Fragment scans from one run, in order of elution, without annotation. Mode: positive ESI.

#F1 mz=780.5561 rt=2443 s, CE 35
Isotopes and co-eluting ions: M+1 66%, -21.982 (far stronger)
pico 291.0510 intens. 0.022
pico 307.9312 intens. 0.034
pico 313.2570 intens. 0.050
pico 424.5086 intens. 0.044
pico 439.7251 intens. 0.071
pico 458.4103 intens. 0.024
pico 462.5456 intens. 0.049
pico 469.3145 intens. 0.050
pico 482.4593 intens. 0.037
pico 500.3730 intens. 0.239
pico 501.5243 intens. 0.042
pico 502.1730 intens. 0.174
pico 518.2466 intens. 0.025
pico 524.3339 intens. 0.043
pico 575.5486 intens. 0.035
pico 597.4540 intens. 0.350
pico 639.3940 intens. 0.052
pico 671.4791 intens. 0.049
pico 687.3386 intens. 0.035
pico 697.5223 intens. 0.276
pico 698.5021 intens. 0.035
pico 721.3065 intens. 1.000
pico 722.4406 intens. 0.039
pico 744.8655 intens. 0.044
pico 762.1068 intens. 0.102
pico 763.1530 intens. 0.158

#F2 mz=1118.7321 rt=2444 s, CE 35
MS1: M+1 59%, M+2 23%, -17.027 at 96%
pico 654.9643 intens. 0.875
pico 745.8844 intens. 0.610
pico 851.0873 intens. 0.465
pico 884.2427 intens. 0.706
pico 906.6743 intens. 0.381
pico 1007.6050 intens. 0.793
pico 1100.7152 intens. 1.000

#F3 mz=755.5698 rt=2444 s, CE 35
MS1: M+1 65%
pico 254.2994 intens. 0.706
pico 283.1295 intens. 0.238
pico 335.6777 intens. 0.098
pico 478.5582 intens. 0.486
pico 492.8234 intens. 0.155
pico 516.2742 intens. 0.395
pico 535.2748 intens. 0.811
pico 536.1776 intens. 0.221
pico 583.6971 intens. 0.295
pico 666.7189 intens. 0.097
pico 670.8072 intens. 1.000
pico 681.1375 intens. 0.145
pico 708.5023 intens. 0.553
pico 737.7476 intens. 0.501
pico 740.6266 intens. 0.200

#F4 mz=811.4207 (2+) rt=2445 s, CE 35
pico 308.2206 intens. 0.026
pico 439.2947 intens. 0.024
pico 657.8659 intens. 0.021
pico 666.4932 intens. 0.128
pico 680.2593 intens. 0.555
pico 681.0829 intens. 0.099
pico 722.7809 intens. 0.135
pico 723.5908 intens. 0.029
pico 727.8257 intens. 0.042
pico 736.7753 intens. 1.000
pico 737.4274 intens. 0.244
pico 738.1924 intens. 0.045
pico 788.5322 intens. 0.237
pico 789.5492 intens. 0.030
pico 793.5981 intens. 0.090
pico 794.5699 intens. 0.027
pico 802.0704 intens. 0.038
pico 994.4799 intens. 0.025
pico 995.4258 intens. 0.055
pico 1065.4414 intens. 0.023
pico 1066.5234 intens. 0.068
pico 1067.6067 intens. 0.025
pico 1164.7051 intens. 0.099
pico 1165.5577 intens. 0.172
pico 1166.6024 intens. 0.040
pico 1221.4432 intens. 0.025
pico 1222.5269 intens. 0.074
pico 1223.6824 intens. 0.036

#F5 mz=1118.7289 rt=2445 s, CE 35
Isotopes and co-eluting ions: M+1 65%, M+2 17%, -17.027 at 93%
pico 343.0798 intens. 0.120
pico 611.4011 intens. 0.241
pico 683.9881 intens. 0.246
pico 738.1359 intens. 0.215
pico 741.6722 intens. 1.000
pico 794.5763 intens. 0.091
pico 808.5851 intens. 0.350
pico 861.9879 intens. 0.091
pico 1033.3020 intens. 0.186

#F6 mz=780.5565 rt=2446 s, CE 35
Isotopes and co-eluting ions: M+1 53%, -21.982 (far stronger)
pico 228.8391 intens. 0.077
pico 302.2062 intens. 0.023
pico 338.3099 intens. 0.095
pico 411.4810 intens. 0.024
pico 421.2485 intens. 0.084
pico 463.1627 intens. 0.058
pico 485.1069 intens. 0.030
pico 500.2806 intens. 0.138
pico 502.3502 intens. 0.133
pico 519.0893 intens. 0.048
pico 520.2974 intens. 0.024
pico 542.0551 intens. 0.085
pico 553.8289 intens. 0.185
pico 575.1442 intens. 0.057
pico 595.0729 intens. 0.102
pico 597.4466 intens. 0.477
pico 642.2273 intens. 0.041
pico 677.6966 intens. 0.062
pico 679.9791 intens. 0.100
pico 692.9765 intens. 0.026
pico 697.3740 intens. 0.126
pico 701.1588 intens. 0.025
pico 717.2870 intens. 0.067
pico 721.2963 intens. 1.000
pico 722.0523 intens. 0.030
pico 745.6448 intens. 0.024
pico 748.4409 intens. 0.038
pico 762.1987 intens. 0.047

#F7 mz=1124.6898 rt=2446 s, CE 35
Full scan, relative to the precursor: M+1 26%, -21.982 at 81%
pico 864.4337 intens. 0.022
pico 994.7344 intens. 0.044
pico 995.6017 intens. 0.056
pico 1038.5985 intens. 0.039
pico 1065.6271 intens. 0.375
pico 1066.6160 intens. 1.000
pico 1067.5505 intens. 0.042
pico 1096.5448 intens. 0.044
pico 1105.7599 intens. 0.101
pico 1106.6160 intens. 0.224

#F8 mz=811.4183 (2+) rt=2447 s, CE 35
pico 308.3060 intens. 0.021
pico 666.2063 intens. 0.122
pico 666.8817 intens. 0.032
pico 680.4085 intens. 0.489
pico 681.4161 intens. 0.022
pico 723.0049 intens. 0.144
pico 728.0507 intens. 0.050
pico 736.3013 intens. 0.114
pico 736.9970 intens. 1.000
pico 737.9073 intens. 0.052
pico 788.3511 intens. 0.129
pico 788.9602 intens. 0.072
pico 793.6154 intens. 0.099
pico 794.5755 intens. 0.033
pico 994.3918 intens. 0.021
pico 995.4670 intens. 0.035
pico 1065.3927 intens. 0.041
pico 1066.4680 intens. 0.075
pico 1164.6632 intens. 0.070
pico 1165.5413 intens. 0.153
pico 1166.6406 intens. 0.045
pico 1221.6307 intens. 0.025
pico 1222.6272 intens. 0.066

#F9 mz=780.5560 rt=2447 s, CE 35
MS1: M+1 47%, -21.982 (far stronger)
pico 217.2050 intens. 0.035
pico 351.1460 intens. 0.035
pico 421.3021 intens. 0.039
pico 443.7342 intens. 0.031
pico 465.2925 intens. 0.035
pico 478.6599 intens. 0.034
pico 479.3696 intens. 0.040
pico 492.9743 intens. 0.135
pico 500.3061 intens. 0.207
pico 502.1987 intens. 0.362
pico 518.1239 intens. 0.120
pico 519.5631 intens. 0.030
pico 520.2814 intens. 0.090
pico 553.6134 intens. 0.109
pico 566.2780 intens. 0.070
pico 575.7900 intens. 0.027
pico 597.6089 intens. 0.234
pico 651.9839 intens. 0.102
pico 655.5157 intens. 0.027
pico 681.7538 intens. 0.025
pico 686.4670 intens. 0.038
pico 696.1749 intens. 0.052
pico 697.3244 intens. 0.242
pico 706.7650 intens. 0.050
pico 718.3310 intens. 0.027
pico 721.2137 intens. 1.000
pico 721.8544 intens. 0.033
pico 762.5587 intens. 0.036

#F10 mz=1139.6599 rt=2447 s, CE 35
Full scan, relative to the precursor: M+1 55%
pico 1010.4725 intens. 0.039
pico 1053.5695 intens. 0.031
pico 1081.5630 intens. 1.000
pico 1082.5366 intens. 0.027
pico 1111.5881 intens. 0.032
pico 1121.6036 intens. 0.396

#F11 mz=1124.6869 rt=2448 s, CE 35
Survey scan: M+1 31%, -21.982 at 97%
pico 864.5391 intens. 0.027
pico 994.8036 intens. 0.027
pico 995.7112 intens. 0.069
pico 1038.5758 intens. 0.038
pico 1065.7166 intens. 0.318
pico 1066.6022 intens. 1.000
pico 1067.5437 intens. 0.041
pico 1096.6571 intens. 0.034
pico 1105.9058 intens. 0.081
pico 1106.7019 intens. 0.262

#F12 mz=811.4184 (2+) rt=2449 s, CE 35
pico 308.3381 intens. 0.035
pico 538.2388 intens. 0.021
pico 665.7169 intens. 0.035
pico 666.5034 intens. 0.154
pico 671.9506 intens. 0.021
pico 680.2626 intens. 0.526
pico 681.0234 intens. 0.096
pico 722.3535 intens. 0.044
pico 723.1655 intens. 0.149
pico 728.1735 intens. 0.046
pico 736.8304 intens. 1.000
pico 737.4981 intens. 0.240
pico 779.6048 intens. 0.021
pico 788.5367 intens. 0.194
pico 793.6276 intens. 0.112
pico 794.5332 intens. 0.029
pico 801.8895 intens. 0.036
pico 995.4248 intens. 0.054
pico 1065.5046 intens. 0.058
pico 1066.4640 intens. 0.082
pico 1067.4695 intens. 0.024
pico 1164.5509 intens. 0.074
pico 1165.4863 intens. 0.132
pico 1166.5288 intens. 0.067
pico 1221.5471 intens. 0.032
pico 1222.6409 intens. 0.089
pico 1223.6298 intens. 0.031
pico 1359.7220 intens. 0.021

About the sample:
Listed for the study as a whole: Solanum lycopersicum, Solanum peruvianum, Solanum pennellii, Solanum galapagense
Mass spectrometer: LTQ-FT (Thermo Fisher Scientific)
Sample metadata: tissue: fruit; organism: Solanum galapagense; cultivar: LA1408
Dataset: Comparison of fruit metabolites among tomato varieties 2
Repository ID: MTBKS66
